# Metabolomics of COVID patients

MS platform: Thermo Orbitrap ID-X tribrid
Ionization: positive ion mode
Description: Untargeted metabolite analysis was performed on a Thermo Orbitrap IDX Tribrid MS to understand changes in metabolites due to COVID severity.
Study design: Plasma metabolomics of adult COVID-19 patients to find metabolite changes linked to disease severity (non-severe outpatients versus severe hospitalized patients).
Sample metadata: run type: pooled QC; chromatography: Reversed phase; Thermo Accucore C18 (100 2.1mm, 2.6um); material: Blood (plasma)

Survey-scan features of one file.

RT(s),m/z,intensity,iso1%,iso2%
855,84.9599,2.6e7,2,-
855,101.0086,6.5e6,2,11
856,84.9599,3.5e7,1,1
856,116.9860,2.2e7,-,-
857,84.9600,4.6e7,1,1
857,116.9862,2.9e7,-,-
857,133.0347,4.5e6,2,11
858,84.9599,9.5e7,-,-
858,116.9860,6.1e7,-,-
858,70.9807,6.9e6,-,-
858,101.0085,6.9e6,2,1
859,116.9862,6.9e7,-,-
860,84.9600,1.2e8,-,-
860,70.9807,8.9e6,-,-
861,70.9807,9.8e6,-,-
861,398.7620,6.5e6,-,-
861,84.9599,1.4e8,-,-
861,116.9860,9.2e7,-,-
861,214.9178,7.5e6,3,1
861,149.0122,7.3e6,3,-
862,144.9809,4.1e6,-,-
862,134.9966,3.9e6,-,-
862,102.9704,2.7e6,-,-
862,84.9600,1.4e8,-,-
862,399.2637,3.1e6,-,-
863,88.9528,3.2e6,-,-
864,84.9599,1.4e8,1,1
864,116.9861,8.9e7,2,-
864,87.0806,5.3e6,-,-
865,70.9807,1.1e7,-,-
865,116.9860,8.8e7,2,1
867,84.9600,1.3e8,-,-
867,134.9588,7.3e6,2,36
867,103.0068,2.5e6,-,-
867,84.9599,1.4e8,-,-
867,120.9792,4.8e6,-,-
869,84.9599,1.2e8,-,-
869,116.9861,7.9e7,-,-
869,166.9850,2.8e6,-,-
870,84.9599,1.3e8,-,-
870,116.9861,7.7e7,-,-
871,87.0806,4.7e6,7,-
871,129.0304,9.6e6,-,-
871,70.9807,8.1e6,-,-
871,131.9615,7.8e6,-,-
871,181.9030,2.7e6,6,7
872,141.0503,3.8e6,4,-
872,189.0871,2.8e6,8,-
872,182.9024,2.1e7,1,-
872,226.9621,2.1e6,-,-
873,84.9599,5.8e7,-,-
873,127.0347,1.6e7,-,-
873,123.0034,1.0e7,2,1
873,141.0139,2.8e6,3,-
874,141.0503,6.2e6,3,-
874,125.0390,2.8e6,-,-
874,127.0347,2.0e7,2,68
874,131.9615,9.0e6,2,-
874,155.0295,6.8e6,3,1
874,139.0547,2.4e6,3,-
875,116.9861,2.1e7,-,-
875,177.0871,1.2e7,6,1
875,123.0034,1.0e7,2,1
875,141.0140,3.1e6,2,-
876,187.0714,2.3e6,6,-
877,116.9861,1.3e7,-,-
878,84.9599,1.6e7,-,-
879,118.9791,4.4e6,2,-
881,163.9768,8.3e6,3,-
882,84.9599,1.3e7,-,-
885,84.9599,1.1e7,-,-
885,349.0176,2.8e6,-,-
888,84.9600,9.4e6,-,-
891,84.9600,8.9e6,-,-
